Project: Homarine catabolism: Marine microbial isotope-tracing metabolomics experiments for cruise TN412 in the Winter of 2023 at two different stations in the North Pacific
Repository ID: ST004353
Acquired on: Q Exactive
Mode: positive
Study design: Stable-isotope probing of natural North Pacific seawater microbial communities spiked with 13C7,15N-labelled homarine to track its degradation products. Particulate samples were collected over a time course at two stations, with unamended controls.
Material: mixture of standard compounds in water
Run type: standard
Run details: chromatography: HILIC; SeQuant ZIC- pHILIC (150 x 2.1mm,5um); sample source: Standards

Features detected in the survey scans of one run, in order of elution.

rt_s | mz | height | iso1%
901 | 95.050 | 1.3e5 | -
901 | 206.934 | 2.8e4 | -
901 | 123.007 | 2.4e4 | -
902 | 244.112 | 1.5e5 | -
902 | 313.144 | 3.6e4 | -
902 | 115.123 | 2.7e4 | -
903 | 318.068 | 4.1e4 | -
904 | 307.083 | 1.5e5 | -
905 | 635.129 | 4.5e4 | 41
905 | 224.037 | 2.9e4 | -
906 | 77.039 | 4.5e4 | -
906 | 329.053 | 4.5e4 | -
906 | 337.041 | 2.9e4 | -
907 | 256.030 | 1.1e5 | -
907 | 297.057 | 8.8e4 | 17
907 | 60.058 | 4.4e4 | -
907 | 274.041 | 4.2e4 | -
908 | 307.585 | 3.3e4 | -
910 | 245.008 | 1.6e5 | 11
910 | 102.034 | 9.7e4 | -
910 | 245.115 | 2.5e4 | -
911 | 94.546 | 1.2e5 | -
911 | 140.997 | 5.0e4 | -
911 | 203.981 | 4.3e4 | -
912 | 346.055 | 4.6e4 | -
912 | 318.976 | 2.5e4 | -
913 | 221.992 | 5.3e4 | -
913 | 328.978 | 4.5e4 | -
913 | 260.001 | 3.7e4 | -
913 | 187.000 | 3.2e4 | -
913 | 364.945 | 2.7e4 | -
913 | 94.546 | 1.2e5 | -
913 | 221.008 | 1.2e5 | -
913 | 299.981 | 3.1e4 | -
913 | 219.959 | 2.4e4 | -
914 | 204.995 | 5.2e4 | -
914 | 179.981 | 2.8e4 | -
914 | 167.107 | 2.7e4 | -
914 | 125.108 | 2.6e4 | -
915 | 341.994 | 3.2e4 | -
